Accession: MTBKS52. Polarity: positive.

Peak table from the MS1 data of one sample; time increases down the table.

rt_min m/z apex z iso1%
3.59 680.062 4.2e1 - -
3.59 377.169 2.1e1 - -
3.60 603.123 7.0e1 - -
3.60 634.053 4.4e1 - -
3.60 607.592 3.6e1 - -
3.61 614.125 3.5e1 - -
3.61 604.134 3.4e1 - -
3.61 619.099 2.8e1 - -
3.61 1217.202 1.4e1 - -
3.62 693.066 7.1e1 - -
3.62 585.188 2.3e1 - -
3.64 481.109 2.8e1 - -
3.65 727.196 5.3e1 - -
3.65 141.959 3.7e1 - -
3.65 382.236 2.6e1 - -
3.68 452.159 3.4e1 - -
3.68 302.208 1.3e1 - -
3.70 147.044 5.7e1 - -
3.70 263.136 3.6e1 - -
3.70 773.197 4.7e1 - -
3.70 145.930 1.3e1 - -
3.71 743.189 3.9e1 - -
3.71 655.183 3.0e1 - -
3.71 402.165 2.7e1 - -
3.72 744.179 1.3e1 - -
3.74 420.247 5.1e1 - -
3.74 128.951 4.1e1 - -
3.75 130.964 4.1e1 - -
3.75 668.850 1.7e1 - -
3.75 667.839 5.4e1 2 62
3.75 606.293 1.6e1 - -
3.76 408.174 5.3e1 - -
3.76 115.964 1.5e1 - -
3.77 452.161 4.2e1 - -
3.78 451.117 4.4e1 - -
3.80 605.119 1.3e1 - -
3.81 1214.204 5.2e1 - -
3.81 680.058 4.3e1 - -
3.81 318.203 2.0e1 - -
3.81 585.159 4.2e1 - -
3.81 681.067 3.4e1 - -
3.81 675.092 1.5e1 - -
3.82 579.132 7.8e1 - -
3.82 338.545 2.6e1 - -
3.82 177.055 2.5e1 - -
3.82 629.124 1.3e1 - -
3.83 141.956 3.8e1 - -
3.85 473.249 5.5e1 - -
3.85 318.028 2.2e1 - -
3.86 634.057 6.7e1 - -
3.86 608.093 5.7e1 1 47
3.86 635.072 5.6e1 - -
3.86 408.166 5.5e1 - -
3.86 607.592 3.1e1 - -
3.86 609.114 2.4e1 - -
3.86 407.170 3.0e1 - -
3.86 461.101 2.9e1 - -
3.86 1795.325 1.2e1 - -
3.87 600.102 4.7e1 - -
3.87 600.592 2.1e1 - -
3.87 225.146 1.9e1 - -
3.87 411.165 1.7e1 - -
3.88 1198.189 3.4e1 - -
3.88 1710.425 2.7e1 - -
3.89 341.130 4.4e1 - -
3.89 445.104 2.9e1 - -
3.89 123.118 1.3e1 - -
3.89 442.103 1.1e1 - -
3.90 215.069 3.2e1 - -
3.90 304.004 2.0e1 - -
3.91 1229.210 3.5e1 - -
3.92 385.125 5.2e1 - -
3.92 209.148 7.7e1 - -
3.92 1243.275 4.3e1 - -
3.92 447.099 3.9e1 - -
3.92 649.119 3.1e1 - -
3.92 1278.223 2.4e1 - -
3.92 544.026 1.1e1 - -
3.93 627.143 5.3e1 - -
3.93 545.035 2.9e1 - -
3.94 659.139 2.5e1 - -
3.97 640.266 5.6e1 - -
3.97 325.134 6.2e1 - -
3.97 177.054 2.3e1 - -
3.98 128.952 4.1e1 - -
3.98 292.173 1.5e1 - -
4.00 435.968 6.2e1 - -
4.02 431.994 6.3e1 - -
4.02 353.049 5.9e1 - -
4.02 411.191 3.7e1 - -
4.03 191.142 5.7e1 - -
4.03 141.958 3.1e1 - -
4.03 263.135 2.3e1 - -
4.03 329.142 1.8e1 - -
4.03 403.240 1.6e1 - -
4.04 661.296 2.8e1 - -
4.05 128.947 2.9e1 - -
4.05 568.302 2.4e1 - -
4.05 588.138 2.2e1 - -
4.06 618.061 3.4e1 - -
4.06 415.101 1.9e1 - -
4.07 957.134 6.1e1 - -
4.07 246.191 3.0e1 - -
4.08 956.125 4.4e1 - -
4.08 699.102 3.7e1 - -
4.09 788.228 5.2e1 - -
4.10 128.951 3.3e1 - -
4.11 322.176 6.1e1 - -
4.11 841.076 2.7e1 - -
4.11 169.979 1.1e1 - -
4.12 151.036 7.2e1 - -
4.12 481.099 3.6e1 - -
4.12 169.048 2.5e1 - -
4.12 225.143 1.5e1 - -
4.13 141.961 2.7e1 - -
4.14 775.188 1.3e1 - -
4.15 588.132 5.5e1 - -
4.15 619.059 5.2e1 - -
4.15 1152.276 4.8e1 - -
4.15 1131.296 4.3e1 - -
4.15 1747.341 4.2e1 - -
4.15 141.053 2.7e1 - -
4.15 330.544 2.5e1 - -
4.16 603.103 5.2e1 - -
4.16 593.118 4.4e1 - -
4.16 568.558 3.3e1 - -
4.16 591.605 3.2e1 - -
4.16 956.110 2.0e1 - -
4.16 900.129 1.5e1 - -
4.17 592.101 6.7e1 - -
4.17 664.059 4.9e1 1 57
4.17 592.610 3.0e1 - -
4.17 1167.238 2.7e1 - -
4.18 141.955 2.4e1 - -
4.18 932.109 2.0e1 - -
4.19 158.001 1.3e1 - -
4.19 181.045 7.7e1 - -
4.20 375.124 7.1e1 - -
4.20 409.210 3.8e1 - -
4.20 177.109 3.4e1 - -
4.21 757.208 5.8e1 - -
4.21 130.966 3.9e1 - -
4.21 112.013 1.1e1 - -
4.22 177.053 5.3e1 - -
4.23 493.126 5.6e1 - -
4.23 177.049 3.2e1 - -
4.25 801.254 2.1e1 - -
4.25 759.208 1.4e1 - -
4.25 362.098 1.4e1 - -
4.26 449.095 4.8e1 - -
4.26 235.074 1.7e1 - -
4.27 325.038 2.3e1 - -
4.28 650.084 6.1e1 - -
4.29 1807.441 1.2e1 - -
4.30 651.092 5.2e1 - -
4.30 1227.284 3.0e1 - -
4.30 652.084 2.3e1 - -
4.30 533.149 2.2e1 - -
4.30 599.612 4.5e1 - -
4.30 619.131 3.6e1 - -
4.30 1214.301 2.4e1 - -
4.30 614.138 1.3e1 - -
4.31 529.027 2.9e1 - -
4.31 593.141 2.6e1 - -
4.32 577.159 3.4e1 1 38
4.34 128.949 3.1e1 - -
4.35 111.016 3.0e1 - -
4.36 141.957 3.6e1 - -
4.36 239.126 6.2e1 - -
4.36 593.129 2.9e1 - -
4.36 815.209 2.8e1 - -
4.36 145.928 1.2e1 - -
4.37 536.221 1.7e1 - -
4.38 812.111 3.5e1 1 78
4.38 147.044 2.8e1 - -
4.38 406.056 2.6e1 - -
4.39 197.078 7.3e1 - -
4.39 755.171 6.9e1 - -
4.39 795.136 3.5e1 - -
4.40 567.163 3.1e1 - -
4.40 763.330 1.9e1 - -
4.41 791.180 5.1e1 - -
4.41 1543.377 3.6e1 - -
4.41 617.326 1.2e1 - -
4.41 374.247 1.3e1 - -
4.42 1465.294 3.4e1 - -
4.43 680.099 4.7e1 - -
4.43 663.117 4.1e1 - -
4.43 801.183 3.7e1 - -
4.43 1272.332 3.4e1 - -
4.43 786.186 2.3e1 - -
4.46 804.748 1.1e1 - -
4.46 113.963 4.9e1 - -
4.46 155.033 1.8e1 - -
4.47 197.114 2.1e1 - -
4.48 249.112 4.8e1 - -
4.48 577.146 4.5e1 - -
4.48 600.270 2.0e1 - -
4.49 736.729 7.5e1 3 99
4.50 484.239 2.4e1 - -
4.50 737.736 2.1e1 - -
4.51 536.218 2.2e1 - -
4.52 374.226 3.8e1 - -
4.52 141.960 3.4e1 - -
4.52 111.980 1.7e1 - -
4.53 309.064 6.2e1 - -
4.53 201.122 1.7e1 - -
4.53 112.014 1.7e1 - -
4.54 715.121 7.6e1 1 49
4.54 682.134 5.5e1 - -
4.56 128.951 4.4e1 - -
4.56 637.159 3.0e1 - -
4.56 147.040 1.5e1 - -
4.57 113.959 4.0e1 - -
4.57 772.028 2.2e1 - -
4.59 143.116 1.9e1 - -
4.60 186.959 3.8e1 - -
4.60 536.231 1.4e1 - -
4.60 115.967 1.3e1 - -
4.62 158.005 1.6e1 - -
4.63 163.130 4.9e1 - -
4.63 113.962 4.3e1 - -
4.63 223.128 3.5e1 - -
4.63 141.962 3.0e1 - -
4.63 482.223 1.7e1 - -
4.63 370.240 7.1e1 - -
4.63 356.224 4.9e1 - -
4.64 233.078 4.2e1 - -
4.64 565.140 2.3e1 - -
4.65 137.058 4.7e1 - -
4.65 559.157 4.2e1 - -
4.66 597.170 1.9e1 - -
4.67 755.168 1.9e1 - -
4.68 303.046 6.0e1 - -
4.68 289.981 3.9e1 - -
4.68 545.200 2.3e1 - -
4.68 621.213 1.2e1 - -
4.71 465.116 6.4e1 - -
4.72 141.957 3.2e1 - -
4.72 445.106 2.8e1 - -
4.73 557.161 6.4e1 - -
4.73 754.246 2.7e1 - -
4.73 129.126 1.7e1 - -
4.74 831.226 5.8e1 - -
4.74 735.890 4.8e1 2 84
4.74 128.953 4.4e1 - -
4.74 655.176 7.8e1 - -
4.74 111.983 1.6e1 - -
4.76 479.114 7.5e1 - -
4.78 325.114 2.3e1 - -
4.79 578.140 2.6e1 - -
4.79 115.965 1.3e1 - -
4.79 597.148 1.2e1 - -
4.79 112.013 1.9e1 - -
4.81 207.067 5.3e1 - -
4.81 158.001 1.6e1 - -
4.83 165.055 4.6e1 - -
4.84 855.127 4.2e1 - -
4.85 854.133 2.9e1 - -
4.85 833.195 2.5e1 - -
4.85 1105.157 2.0e1 - -
4.85 1534.337 3.3e1 - -
4.85 1482.413 2.2e1 - -
4.85 195.065 2.1e1 - -
4.85 748.215 1.8e1 - -
4.86 1512.396 7.3e1 - -
4.86 177.051 7.1e1 - -
4.86 1565.342 6.1e1 - -
4.86 816.185 1.2e1 - -
4.87 1263.332 6.4e1 - -
4.88 1594.335 5.9e1 1 104
4.88 1566.324 3.8e1 - -
4.88 809.138 3.0e1 - -
4.89 797.665 4.7e1 - -
4.90 413.061 2.7e1 2 44
4.91 509.126 6.6e1 - -
4.91 596.173 2.8e1 - -
4.92 463.119 6.0e1 - -
4.92 607.168 1.8e1 - -
4.93 112.013 1.7e1 - -
4.94 384.191 2.5e1 - -
4.94 517.147 1.7e1 - -
4.95 128.950 4.5e1 - -
4.96 394.205 1.5e1 - -
4.96 567.164 7.8e1 - -
4.96 579.171 5.5e1 - -
4.96 581.142 4.5e1 - -
4.96 273.162 2.4e1 - -
4.96 343.113 1.7e1 - -
4.98 595.160 7.5e1 - -
4.98 182.189 6.0e1 1 17
4.98 111.978 1.7e1 - -
5.00 113.963 5.4e1 - -
5.00 946.294 1.6e1 - -
5.01 438.105 6.4e1 - -
5.01 437.150 2.2e1 - -
5.02 510.223 6.9e1 - -
5.02 515.179 6.3e1 - -
5.02 189.087 4.8e1 - -
5.02 596.164 2.6e1 - -
5.03 661.174 4.4e1 - -
5.03 594.269 4.4e1 - -
5.03 186.955 3.7e1 - -
5.03 738.099 3.5e1 - -
5.03 169.973 1.7e1 - -
5.03 115.963 1.4e1 - -
5.04 371.201 5.2e1 - -
5.04 561.166 3.4e1 - -
5.05 655.178 6.5e1 - -
5.05 130.965 4.9e1 - -
5.06 141.958 3.7e1 - -
5.06 656.173 2.4e1 - -
5.08 112.959 1.3e1 - -
5.08 112.010 1.2e1 - -
5.09 756.194 1.5e1 - -
5.10 139.989 1.2e1 - -
5.12 763.174 4.9e1 - -
5.12 114.966 1.8e1 - -
5.13 351.064 4.5e1 - -
5.14 133.098 4.9e1 - -
5.15 186.956 4.2e1 - -
5.16 787.205 6.2e1 - -
5.17 130.963 5.1e1 - -
5.17 128.951 4.4e1 - -
5.17 640.201 3.1e1 - -
5.18 378.229 1.3e1 - -
5.18 111.017 4.0e1 - -
5.18 141.956 3.6e1 - -
5.18 112.013 1.6e1 - -
5.20 433.106 6.0e1 - -
5.20 283.155 1.4e1 - -
5.22 409.154 2.9e1 - -
5.22 115.965 1.6e1 - -
5.23 393.182 6.5e1 - -
5.23 371.213 3.6e1 - -
5.23 186.952 2.5e1 - -
5.23 402.247 2.2e1 - -
5.24 105.033 3.4e1 - -
5.26 112.017 1.6e1 - -
5.27 111.982 1.7e1 - -
5.28 1352.316 3.8e1 - -
5.28 534.233 2.3e1 - -
5.29 1531.277 5.1e1 - -
5.29 538.251 1.7e1 - -
5.29 354.092 5.2e1 - -
5.30 592.046 7.2e1 - -
5.30 1533.276 2.8e1 - -
5.30 1033.265 2.4e1 1 33
5.30 1321.276 2.0e1 - -
5.30 1044.161 1.1e1 - -
5.31 588.072 7.6e1 1 40
5.31 509.118 3.2e1 - -
5.31 565.148 2.1e1 - -
5.31 330.069 2.0e1 - -
5.32 758.186 1.3e1 - -
5.34 799.156 4.2e1 - -
5.34 469.033 2.0e1 - -
5.34 128.953 4.5e1 - -
5.34 409.154 4.3e1 - -
5.34 137.094 2.8e1 - -
5.34 145.933 1.3e1 - -
5.35 133.100 7.3e1 - -
5.35 209.152 4.4e1 - -
5.35 993.257 2.4e1 - -
5.35 149.133 1.9e1 - -
5.35 533.113 1.4e1 - -
5.38 186.957 3.3e1 - -
5.39 169.977 1.4e1 - -
5.40 111.015 3.7e1 - -
5.40 115.965 1.8e1 - -
5.40 159.958 1.4e1 - -
5.42 112.013 2.0e1 - -
5.43 520.224 5.3e1 - -
5.44 128.954 4.9e1 - -
5.45 149.025 1.6e1 - -
5.46 492.115 1.2e1 - -
5.48 171.992 1.6e1 - -
5.48 169.970 1.3e1 - -
5.49 141.958 4.1e1 - -
5.49 509.134 2.5e1 - -
5.51 331.076 7.8e1 - -
5.51 833.225 7.5e1 - -
5.51 588.083 1.6e1 - -
5.51 771.203 5.2e1 - -
5.51 681.231 1.7e1 - -
5.51 821.235 1.4e1 - -
5.52 491.119 3.4e1 - -
5.52 963.271 2.2e1 - -
5.52 649.252 2.0e1 - -
5.53 714.195 4.9e1 - -
5.53 671.173 3.2e1 - -
5.55 497.128 1.2e1 - -
5.56 835.261 5.8e1 - -
5.56 716.197 2.1e1 - -
5.56 557.159 7.5e1 - -
5.56 595.287 3.6e1 - -
5.56 285.063 2.1e1 - -
5.57 433.240 3.0e1 - -
5.58 186.953 3.3e1 - -
5.58 625.158 1.1e1 - -
